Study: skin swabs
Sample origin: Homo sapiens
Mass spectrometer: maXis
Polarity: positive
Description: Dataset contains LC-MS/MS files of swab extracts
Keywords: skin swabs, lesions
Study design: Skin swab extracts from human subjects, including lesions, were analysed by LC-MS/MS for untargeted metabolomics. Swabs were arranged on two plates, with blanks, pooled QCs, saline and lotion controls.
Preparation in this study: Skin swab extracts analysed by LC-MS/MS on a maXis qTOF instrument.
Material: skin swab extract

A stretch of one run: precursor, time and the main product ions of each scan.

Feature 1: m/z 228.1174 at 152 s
peaks = [(228.120,1.000),(145.926,0.245),(163.936,0.120),(128.952,0.117),(161.062,0.088)]

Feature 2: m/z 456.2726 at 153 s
peaks = [(262.163,1.000),(218.138,0.833),(456.279,0.606),(412.256,0.466),(174.108,0.320),(442.261,0.298),(454.208,0.284),(350.216,0.274),(342.120,0.264),(394.236,0.254),(306.188,0.246),(438.290,0.227),(307.195,0.224),(182.081,0.207),(414.269,0.187),(177.113,0.175),(444.719,0.175),(448.881,0.170),(193.093,0.165),(174.187,0.163),(410.252,0.162),(324.217,0.160),(382.248,0.158),(252.137,0.157),(130.045,0.153),(317.036,0.153),(425.764,0.153),(120.082,0.138),(258.141,0.138),(262.114,0.138),(278.158,0.138),(175.114,0.136),(130.090,0.135),(306.277,0.133),(351.226,0.133),(158.081,0.121)]

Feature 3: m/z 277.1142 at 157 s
peaks = [(166.084,1.000),(231.113,0.993),(120.079,0.629),(149.023,0.323),(231.013,0.255),(86.095,0.250),(234.123,0.243),(108.043,0.199),(85.060,0.177),(167.085,0.177),(231.064,0.163),(167.170,0.160),(154.991,0.146),(217.150,0.146),(131.039,0.138),(232.101,0.136),(171.111,0.121),(207.063,0.100),(121.023,0.029)]

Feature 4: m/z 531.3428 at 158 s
peaks = [(486.291,1.000),(248.145,0.472),(292.175,0.359),(487.294,0.350),(336.202,0.298),(516.304,0.286),(380.224,0.230),(204.123,0.224),(234.132,0.100),(293.179,0.100),(488.306,0.091),(176.131,0.090),(468.288,0.086),(531.341,0.082),(523.929,0.075),(528.639,0.073),(249.153,0.073),(517.309,0.073),(191.107,0.072),(322.186,0.068),(458.280,0.065),(215.103,0.064),(527.253,0.063),(278.164,0.061),(320.045,0.061),(281.097,0.059),(427.231,0.057),(528.306,0.057),(118.081,0.055),(171.112,0.055),(165.052,0.052),(285.196,0.052),(366.217,0.052),(212.099,0.049),(395.164,0.049),(217.127,0.047)]

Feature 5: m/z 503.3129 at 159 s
peaks = [(486.290,1.000),(204.121,0.339),(336.199,0.299),(487.289,0.293),(292.178,0.169),(298.150,0.159),(458.297,0.150),(337.208,0.121),(195.127,0.118),(355.075,0.108),(248.153,0.103),(116.068,0.096),(259.997,0.096),(308.203,0.094),(451.275,0.090),(176.129,0.087),(488.296,0.086),(129.079,0.080),(221.102,0.080),(307.195,0.080),(409.223,0.080),(454.718,0.080),(195.034,0.075),(326.993,0.073),(501.326,0.070),(327.209,0.069),(218.137,0.067),(262.147,0.066),(294.180,0.062),(283.158,0.060),(223.069,0.059),(259.122,0.059),(381.223,0.057),(418.181,0.056),(459.996,0.056),(183.073,0.052)]

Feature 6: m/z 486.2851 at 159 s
peaks = [(486.288,1.000),(336.206,0.635),(248.164,0.556),(292.175,0.530),(458.286,0.485),(159.081,0.417),(103.037,0.410),(210.088,0.406),(220.149,0.406),(232.120,0.380),(381.695,0.365),(424.241,0.346),(393.194,0.338),(380.912,0.331),(204.122,0.323),(243.101,0.320),(144.065,0.308),(380.319,0.304),(197.129,0.282),(214.121,0.278),(443.272,0.252),(206.141,0.248),(242.049,0.241),(432.158,0.233),(447.132,0.218),(394.174,0.214),(437.206,0.214),(323.210,0.207),(97.062,0.203),(443.171,0.199),(479.193,0.184),(201.086,0.180),(466.225,0.173),(468.311,0.173),(306.165,0.169),(371.046,0.165)]

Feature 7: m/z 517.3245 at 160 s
peaks = [(500.308,1.000),(174.111,0.582),(262.164,0.575),(350.217,0.505),(501.304,0.337),(394.239,0.334),(306.193,0.331),(218.143,0.318),(438.268,0.194),(130.087,0.129),(482.293,0.128),(351.216,0.114),(439.258,0.100),(509.228,0.092),(129.102,0.091),(409.716,0.088),(265.183,0.084),(228.124,0.083),(502.312,0.072),(308.190,0.070),(409.274,0.067),(239.110,0.067),(179.103,0.066),(91.038,0.065),(397.267,0.064),(441.511,0.064),(499.270,0.063),(487.806,0.062),(472.507,0.059),(479.140,0.057),(195.031,0.055),(307.192,0.055),(184.103,0.054),(339.179,0.053),(344.926,0.053),(130.049,0.053)]

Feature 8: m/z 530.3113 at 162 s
peaks = [(530.318,1.000),(336.203,0.216),(380.230,0.210),(292.178,0.187),(248.150,0.173),(204.121,0.156),(486.282,0.142),(424.252,0.079),(502.328,0.069),(514.293,0.055),(381.231,0.055),(101.074,0.052),(457.432,0.047),(416.756,0.046),(249.143,0.044),(512.315,0.044),(205.123,0.042),(352.226,0.040),(458.296,0.039),(246.109,0.038),(424.291,0.036),(221.156,0.034),(264.181,0.034),(274.088,0.033),(204.081,0.032),(233.167,0.032),(203.114,0.032),(320.183,0.031),(468.295,0.030),(89.057,0.030),(287.170,0.030),(293.173,0.030),(308.206,0.030),(248.209,0.029),(371.078,0.029),(396.268,0.029)]

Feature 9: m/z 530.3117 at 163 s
peaks = [(530.317,1.000),(292.174,0.684),(248.148,0.526),(336.200,0.523),(380.228,0.367),(204.122,0.241),(486.299,0.134),(502.322,0.112),(293.180,0.106),(408.226,0.070),(264.176,0.065),(514.276,0.063),(249.152,0.060),(116.071,0.058),(424.257,0.058),(147.115,0.053),(311.175,0.053),(469.275,0.053),(394.241,0.052),(519.237,0.051),(133.087,0.048),(310.159,0.048),(205.129,0.048),(333.195,0.047),(307.950,0.045),(262.165,0.044),(228.110,0.043),(215.103,0.043),(248.235,0.043),(380.275,0.042),(160.096,0.042),(224.100,0.042),(173.093,0.041),(270.128,0.041),(528.289,0.039),(273.042,0.039)]

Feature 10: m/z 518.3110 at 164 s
peaks = [(518.312,1.000),(473.261,0.316),(500.301,0.249),(279.159,0.133),(89.057,0.112),(221.136,0.096),(473.994,0.085),(327.973,0.078),(515.742,0.072),(434.674,0.071),(167.047,0.066),(472.284,0.065),(406.188,0.064),(117.072,0.063),(515.102,0.062),(110.071,0.061),(306.162,0.061),(129.107,0.060),(335.183,0.056),(159.093,0.054),(235.080,0.053),(339.203,0.052),(486.956,0.051),(276.141,0.050),(354.892,0.049),(194.122,0.048),(367.191,0.047),(353.222,0.047),(313.210,0.044),(317.127,0.043),(458.310,0.042),(295.148,0.041),(299.135,0.040),(306.188,0.040),(132.079,0.039),(417.240,0.039)]

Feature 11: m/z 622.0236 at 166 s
peaks = [(622.031,1.000),(574.347,0.317),(575.344,0.167),(540.011,0.125),(248.151,0.110),(292.169,0.072),(205.126,0.067),(620.289,0.064),(289.939,0.058),(546.351,0.055),(393.976,0.049),(336.200,0.048),(351.959,0.041),(592.446,0.041),(618.253,0.041),(269.932,0.038),(455.982,0.037),(468.274,0.035),(610.495,0.035),(164.959,0.034),(267.938,0.034),(343.138,0.033),(558.038,0.033),(130.082,0.032),(220.150,0.031),(574.291,0.031),(524.307,0.030),(262.080,0.029),(280.133,0.029),(398.187,0.029),(512.300,0.029),(619.262,0.029),(323.186,0.029),(380.217,0.028),(477.980,0.028),(208.991,0.027)]

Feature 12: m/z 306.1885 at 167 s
peaks = [(306.193,1.000),(220.160,0.199),(202.129,0.189),(266.047,0.179),(289.191,0.139),(113.060,0.127),(288.178,0.127),(281.966,0.117),(167.068,0.108),(179.028,0.106),(134.081,0.103),(270.178,0.098),(206.998,0.096),(271.198,0.095),(263.038,0.091),(278.065,0.086),(147.028,0.083),(188.124,0.083),(227.073,0.083),(296.313,0.079)]

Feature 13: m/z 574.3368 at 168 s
peaks = [(574.342,1.000),(336.201,0.339),(380.226,0.215),(292.174,0.161),(248.152,0.138),(204.123,0.107),(424.248,0.101),(381.229,0.095),(264.181,0.087),(558.315,0.076),(546.349,0.071),(337.203,0.060),(513.302,0.058),(116.070,0.050),(530.312,0.048),(569.004,0.047),(502.325,0.047),(220.151,0.041),(425.259,0.039),(466.703,0.038),(158.121,0.037),(105.048,0.036),(160.095,0.033),(568.428,0.031),(176.127,0.030),(127.088,0.030),(369.111,0.030),(161.102,0.029),(540.289,0.029),(380.388,0.027),(559.320,0.025),(469.277,0.025),(229.079,0.025),(229.118,0.025),(98.059,0.024),(107.049,0.023)]

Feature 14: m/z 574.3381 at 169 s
peaks = [(574.342,1.000),(336.211,0.435),(292.178,0.376),(380.223,0.285),(424.252,0.252),(120.081,0.203),(186.140,0.183),(188.020,0.183),(256.161,0.181),(207.060,0.179),(524.281,0.179),(85.081,0.173),(546.348,0.171),(284.144,0.165),(86.100,0.159),(173.132,0.156),(248.144,0.154),(548.276,0.150),(452.249,0.148),(392.213,0.144),(110.067,0.142),(204.123,0.142),(526.197,0.142),(195.107,0.138),(188.123,0.136),(220.158,0.136),(220.096,0.134),(443.177,0.134),(456.906,0.134),(468.270,0.132),(176.144,0.130),(425.265,0.128),(308.199,0.120),(260.086,0.118),(282.919,0.116),(557.355,0.112)]

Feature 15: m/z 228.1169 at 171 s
peaks = [(228.118,1.000),(190.997,0.120),(182.082,0.099),(142.966,0.090),(125.059,0.068),(180.909,0.067),(163.940,0.049),(169.033,0.034)]

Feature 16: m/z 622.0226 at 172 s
peaks = [(622.029,1.000),(619.376,0.112),(540.002,0.078),(620.366,0.073),(336.196,0.056),(380.218,0.052),(393.970,0.051),(248.148,0.049),(475.991,0.048),(618.372,0.048),(289.938,0.047),(292.180,0.044),(227.928,0.040),(373.960,0.040),(337.206,0.038),(254.921,0.038),(272.944,0.036),(455.987,0.035),(249.156,0.035),(293.186,0.034),(614.233,0.032),(229.920,0.032),(494.001,0.031),(605.336,0.031),(131.084,0.030),(119.047,0.029),(351.222,0.029),(290.928,0.029),(424.244,0.028),(614.299,0.027),(309.129,0.026),(410.237,0.026),(602.429,0.026),(477.002,0.025),(201.858,0.024),(413.977,0.024)]

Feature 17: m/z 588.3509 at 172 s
peaks = [(262.162,1.000),(306.186,0.969),(585.283,0.837),(588.358,0.820),(394.243,0.722),(350.218,0.698),(547.333,0.433),(586.287,0.331),(218.138,0.320),(483.289,0.308),(133.087,0.255),(586.700,0.245),(438.267,0.225),(346.178,0.224),(461.173,0.224),(476.208,0.224),(502.260,0.222),(307.190,0.210),(507.504,0.206),(574.325,0.204),(268.133,0.194),(338.162,0.190),(221.134,0.188),(366.977,0.184),(226.087,0.178),(306.233,0.177),(129.073,0.173),(571.259,0.169),(99.047,0.165),(235.096,0.159),(574.388,0.157),(395.202,0.153),(395.250,0.151),(245.076,0.149),(225.171,0.145),(482.316,0.145)]

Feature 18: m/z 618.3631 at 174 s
peaks = [(618.372,1.000),(292.174,0.458),(380.228,0.383),(336.198,0.326),(424.249,0.247),(415.974,0.161),(491.500,0.145),(397.202,0.137),(155.051,0.116),(373.960,0.115),(134.091,0.110),(468.266,0.109),(314.217,0.105),(455.996,0.102),(396.279,0.100),(536.260,0.100),(602.353,0.098),(528.279,0.096),(129.097,0.093),(489.216,0.092),(507.262,0.092),(228.929,0.091),(544.082,0.091),(215.105,0.090),(188.124,0.089),(354.084,0.089),(156.077,0.087),(351.974,0.086),(327.134,0.085),(167.078,0.084),(470.276,0.084),(371.033,0.083),(574.329,0.083),(249.152,0.082),(265.047,0.082),(273.145,0.082)]

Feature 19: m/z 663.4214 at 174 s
peaks = [(618.371,1.000),(336.203,0.550),(622.031,0.483),(619.370,0.316),(292.178,0.292),(380.235,0.218),(648.376,0.201),(424.255,0.200),(385.195,0.168),(97.076,0.143),(428.701,0.139),(468.282,0.132),(514.511,0.128),(512.309,0.125),(133.086,0.123),(248.154,0.120),(322.182,0.119),(175.104,0.116),(301.148,0.113),(84.043,0.110),(323.112,0.109),(483.178,0.104),(649.377,0.103),(469.254,0.100),(409.759,0.098),(661.121,0.098),(192.042,0.096),(186.124,0.090),(366.199,0.090),(411.969,0.090),(655.305,0.090),(151.075,0.086),(187.116,0.086),(204.116,0.086),(620.385,0.086),(226.124,0.085)]

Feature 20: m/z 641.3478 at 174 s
peaks = [(641.353,1.000),(637.862,0.126),(557.622,0.099),(264.143,0.096),(326.149,0.094),(639.504,0.093),(151.129,0.087),(237.077,0.087),(638.353,0.082),(638.834,0.082),(370.139,0.079),(547.343,0.079),(484.042,0.077),(219.145,0.074),(201.140,0.073),(419.166,0.073),(181.160,0.071),(211.107,0.070),(165.129,0.069),(638.232,0.069),(226.159,0.067),(397.038,0.067),(133.086,0.066),(197.164,0.066),(510.693,0.066),(577.361,0.066),(110.057,0.063),(205.071,0.063),(162.058,0.062),(290.091,0.062),(371.949,0.062),(463.309,0.060),(241.133,0.058),(520.236,0.058),(510.267,0.057),(381.008,0.056)]

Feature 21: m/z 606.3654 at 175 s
peaks = [(606.371,1.000),(177.111,0.166),(184.105,0.106),(361.215,0.104),(472.152,0.097),(518.286,0.097),(365.140,0.096),(588.377,0.094),(89.063,0.089),(134.085,0.086),(309.029,0.086),(603.661,0.086),(209.095,0.084),(403.198,0.081),(287.156,0.080),(395.251,0.080),(433.160,0.078),(227.117,0.078),(76.077,0.075),(362.146,0.071),(445.254,0.069),(561.298,0.065),(225.129,0.063),(227.094,0.058),(243.135,0.058),(173.133,0.056),(269.075,0.056),(559.951,0.056),(589.369,0.053),(161.131,0.052),(205.094,0.052),(228.120,0.052),(561.328,0.052),(604.364,0.052),(255.103,0.051),(511.014,0.051)]

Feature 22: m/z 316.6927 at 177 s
peaks = [(315.153,1.000),(133.084,0.753),(307.166,0.554),(306.188,0.462),(89.060,0.396),(308.224,0.396),(189.042,0.383),(185.121,0.354),(166.088,0.326),(262.162,0.323),(133.131,0.316),(221.137,0.313),(215.123,0.291),(177.109,0.282),(308.191,0.279),(284.130,0.263),(285.159,0.263),(299.108,0.253),(122.042,0.247),(293.140,0.240),(173.075,0.203),(283.183,0.168),(302.016,0.158),(274.086,0.149),(277.142,0.149),(281.256,0.146)]

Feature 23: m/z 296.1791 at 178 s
peaks = [(133.085,1.000),(177.112,0.597),(89.062,0.477),(155.104,0.263),(111.075,0.256),(97.063,0.191),(162.958,0.191),(265.157,0.187),(152.020,0.182),(239.226,0.175),(249.187,0.173),(256.270,0.171),(131.071,0.166),(277.265,0.166),(175.092,0.154),(171.078,0.152),(175.154,0.152),(178.092,0.150),(188.123,0.150),(252.197,0.145),(177.052,0.138),(257.242,0.136),(165.053,0.120),(90.062,0.117),(221.136,0.113),(116.072,0.097),(269.257,0.076)]

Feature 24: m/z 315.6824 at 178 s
peaks = [(89.061,1.000),(133.085,0.616),(307.173,0.571),(188.129,0.332),(221.133,0.294),(293.140,0.232),(189.044,0.217),(258.021,0.217),(271.167,0.215),(172.077,0.212),(175.109,0.187),(241.084,0.182),(149.057,0.172),(210.115,0.172),(279.868,0.170),(307.668,0.165),(288.143,0.160),(173.078,0.137),(314.162,0.132),(310.185,0.115),(299.142,0.100),(294.176,0.092),(205.232,0.062),(133.174,0.032)]

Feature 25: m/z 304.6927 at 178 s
peaks = [(182.115,1.000),(133.085,0.291),(177.111,0.266),(91.058,0.230),(144.079,0.177),(155.100,0.172),(232.125,0.147),(160.990,0.144),(186.112,0.136),(301.078,0.132),(153.103,0.127),(119.051,0.119),(289.272,0.105),(271.133,0.098),(239.151,0.095),(267.137,0.093),(165.117,0.078),(242.125,0.070),(199.123,0.039)]

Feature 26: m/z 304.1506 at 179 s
peaks = [(304.151,1.000),(182.118,0.379),(250.158,0.104),(267.121,0.104),(183.113,0.098),(272.988,0.094),(270.106,0.085),(177.111,0.083),(201.042,0.080),(176.925,0.076),(291.992,0.036)]

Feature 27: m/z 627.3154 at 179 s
peaks = [(627.322,1.000),(569.310,0.208),(570.319,0.044),(620.598,0.041),(624.376,0.041),(625.789,0.038),(292.154,0.033),(360.141,0.033),(128.066,0.029),(503.128,0.027),(400.173,0.026),(185.151,0.026),(297.152,0.026),(226.154,0.025),(301.122,0.024),(574.262,0.023),(251.100,0.022),(248.143,0.022),(329.000,0.022),(431.126,0.022),(340.200,0.022),(443.892,0.021),(433.227,0.021),(607.060,0.021),(562.275,0.020),(293.105,0.020),(443.173,0.020),(617.934,0.020),(607.303,0.020),(169.103,0.019),(561.459,0.019),(507.301,0.019),(625.362,0.019),(451.201,0.018),(543.271,0.018),(201.167,0.017)]

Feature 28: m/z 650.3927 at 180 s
peaks = [(650.392,1.000),(133.086,0.366),(630.109,0.189),(648.353,0.189),(187.103,0.170),(191.091,0.167),(619.524,0.165),(304.148,0.145),(647.923,0.145),(641.083,0.133),(173.130,0.127),(646.689,0.127),(247.131,0.124),(369.181,0.123),(405.106,0.119),(582.034,0.119),(293.136,0.117),(647.344,0.117),(647.247,0.113),(633.303,0.112),(195.090,0.110),(263.061,0.107),(348.290,0.103),(640.991,0.102),(477.286,0.100),(494.201,0.097),(291.158,0.096),(261.104,0.093),(364.183,0.093),(456.223,0.093),(514.171,0.093),(297.242,0.092),(403.228,0.092),(613.164,0.090),(339.216,0.087),(358.172,0.087)]

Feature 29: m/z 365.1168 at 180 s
peaks = [(365.121,1.000),(311.671,0.323),(89.058,0.303),(186.129,0.242),(308.212,0.216),(259.175,0.209),(347.714,0.203),(177.112,0.174),(272.877,0.172),(352.242,0.168),(278.075,0.166),(354.222,0.166),(313.198,0.161),(205.017,0.159),(331.700,0.152),(187.117,0.146),(362.231,0.133),(133.084,0.113),(209.103,0.109),(350.207,0.087),(291.074,0.081),(222.247,0.074),(363.192,0.070),(337.186,0.068),(290.771,0.059)]

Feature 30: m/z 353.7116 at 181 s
peaks = [(292.176,1.000),(204.122,0.776),(248.144,0.684),(336.195,0.607),(186.111,0.515),(133.086,0.408),(142.094,0.396),(292.677,0.390),(350.225,0.390),(226.142,0.362),(163.093,0.304),(103.077,0.294),(327.197,0.276),(111.052,0.273),(293.181,0.264),(228.116,0.261),(352.198,0.248),(312.186,0.245),(89.056,0.242),(115.064,0.227),(205.127,0.221),(202.144,0.212),(351.228,0.206),(308.208,0.187),(262.164,0.181),(293.118,0.178),(335.154,0.129)]

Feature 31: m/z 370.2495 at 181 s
peaks = [(353.724,1.000),(337.165,0.723),(364.704,0.440),(277.101,0.387),(195.116,0.365),(248.145,0.349),(311.213,0.333),(147.102,0.328),(336.207,0.296),(368.189,0.288),(89.057,0.285),(189.118,0.275),(292.179,0.269),(121.099,0.267),(220.155,0.261),(168.062,0.259),(217.104,0.259),(292.151,0.240),(174.103,0.235),(264.175,0.235),(160.102,0.227),(351.249,0.200),(337.228,0.197),(133.087,0.192),(175.091,0.189),(321.099,0.184),(307.212,0.176),(315.149,0.173),(242.040,0.171),(115.029,0.165),(234.131,0.163),(354.217,0.157),(367.223,0.152),(358.790,0.147),(352.160,0.136),(353.174,0.136)]

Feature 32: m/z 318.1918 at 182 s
peaks = [(133.084,1.000),(89.060,0.843),(188.124,0.750),(177.113,0.503),(102.066,0.313),(195.118,0.211),(155.098,0.200),(131.070,0.199),(152.078,0.173),(124.079,0.157),(265.165,0.148),(179.130,0.140),(299.186,0.131),(272.132,0.128),(261.051,0.117),(193.044,0.110),(223.150,0.110),(170.116,0.101),(294.020,0.099),(296.024,0.098),(239.150,0.096),(203.990,0.095),(194.050,0.090),(151.097,0.087),(276.966,0.078),(245.057,0.074),(216.862,0.072),(302.968,0.072),(90.063,0.054),(258.202,0.029),(301.315,0.027)]

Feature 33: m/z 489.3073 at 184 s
peaks = [(284.183,1.000),(285.187,0.251),(228.118,0.183),(284.227,0.081),(229.121,0.054),(328.205,0.054),(306.997,0.053),(339.095,0.053),(226.119,0.051),(177.111,0.050),(325.210,0.050),(110.063,0.044),(194.093,0.042),(87.043,0.041),(230.132,0.041),(326.203,0.040),(151.958,0.039),(437.234,0.039),(243.132,0.039),(294.181,0.039),(395.161,0.038),(474.279,0.038),(472.781,0.037),(472.254,0.037),(473.233,0.036),(405.275,0.034),(442.072,0.034),(427.303,0.034),(205.097,0.033),(321.207,0.032),(286.184,0.030),(283.155,0.030),(487.314,0.030),(426.211,0.029),(331.175,0.026),(463.315,0.024)]

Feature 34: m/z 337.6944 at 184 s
peaks = [(116.077,1.000),(206.137,0.885),(99.115,0.771),(307.153,0.676),(133.088,0.648),(233.128,0.567),(251.147,0.493),(294.204,0.487),(159.072,0.473),(177.111,0.446),(257.024,0.419),(295.191,0.399),(336.180,0.372),(331.116,0.297),(306.190,0.284),(249.778,0.074)]

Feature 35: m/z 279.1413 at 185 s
peaks = [(233.136,1.000),(131.069,0.631),(187.135,0.611),(113.059,0.446),(237.003,0.174),(172.100,0.173),(203.110,0.146),(107.084,0.140),(208.142,0.130),(217.108,0.130),(262.141,0.110),(149.082,0.106),(173.094,0.104),(234.147,0.104),(225.157,0.063),(103.073,0.031),(236.195,0.022)]

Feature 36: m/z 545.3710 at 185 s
peaks = [(284.179,1.000),(543.340,0.318),(528.334,0.279),(378.248,0.272),(133.075,0.240),(247.171,0.209),(534.659,0.201),(524.779,0.197),(450.737,0.188),(120.078,0.186),(377.037,0.169),(217.080,0.166),(131.085,0.158),(282.158,0.158),(443.160,0.156),(176.111,0.153),(246.171,0.153),(487.098,0.151),(201.119,0.147),(171.113,0.134),(320.141,0.134),(147.041,0.132),(334.211,0.129),(282.851,0.125),(177.108,0.123),(543.783,0.123),(459.287,0.119),(543.238,0.119),(502.301,0.117),(502.143,0.114),(215.130,0.110),(390.112,0.108),(422.265,0.108),(527.285,0.106),(530.738,0.104),(414.205,0.102)]

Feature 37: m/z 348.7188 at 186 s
peaks = [(177.110,1.000),(133.086,0.792),(340.204,0.771),(89.056,0.425),(188.128,0.403),(243.153,0.394),(347.188,0.367),(221.130,0.362),(155.098,0.292),(225.072,0.261),(203.072,0.242),(194.155,0.222),(209.116,0.208),(157.075,0.196),(259.170,0.196),(133.105,0.193),(196.125,0.181),(239.033,0.174),(329.202,0.174),(195.123,0.172),(193.134,0.167),(229.184,0.162),(251.118,0.162),(194.111,0.159),(288.183,0.157),(318.194,0.157),(237.025,0.152),(245.070,0.152),(286.189,0.152),(223.156,0.147),(292.171,0.126),(306.191,0.121),(312.072,0.121),(332.111,0.116),(147.062,0.114),(287.085,0.111)]

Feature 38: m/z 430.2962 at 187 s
peaks = [(413.276,1.000),(228.123,0.271),(89.056,0.204),(191.130,0.194),(205.146,0.166),(133.082,0.163),(428.292,0.127),(341.128,0.121),(394.236,0.120),(428.221,0.115),(177.105,0.106),(172.037,0.100),(249.200,0.100),(414.290,0.096),(243.131,0.095),(249.171,0.094),(325.673,0.093),(337.223,0.093),(246.119,0.092),(328.147,0.092),(355.226,0.092),(336.202,0.091),(412.269,0.086),(263.201,0.083),(227.113,0.082),(307.203,0.082),(133.101,0.081),(279.174,0.079),(313.173,0.079),(347.196,0.079),(252.796,0.078),(413.413,0.078),(129.092,0.077),(320.217,0.077),(333.174,0.077),(195.129,0.076)]

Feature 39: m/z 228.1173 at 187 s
peaks = [(228.119,1.000),(181.122,0.253),(142.000,0.054),(163.105,0.052),(145.088,0.050),(129.066,0.041),(186.954,0.041),(104.019,0.039),(141.962,0.038),(211.128,0.030)]

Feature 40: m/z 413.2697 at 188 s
peaks = [(228.118,1.000),(397.736,0.542),(380.224,0.515),(398.225,0.336),(406.278,0.283),(219.093,0.277),(177.119,0.267),(398.760,0.253),(393.718,0.245),(403.208,0.240),(310.058,0.235),(306.113,0.224),(202.132,0.208),(249.157,0.208),(381.207,0.208),(209.124,0.205),(277.088,0.205),(147.107,0.200),(263.175,0.200),(279.176,0.195),(134.086,0.187),(189.037,0.187),(205.148,0.187),(381.240,0.187),(133.085,0.181),(223.129,0.179),(227.094,0.179),(284.134,0.176),(351.226,0.176),(376.193,0.176),(348.153,0.173),(344.708,0.168),(215.048,0.152),(394.232,0.149),(193.059,0.147),(388.005,0.147)]
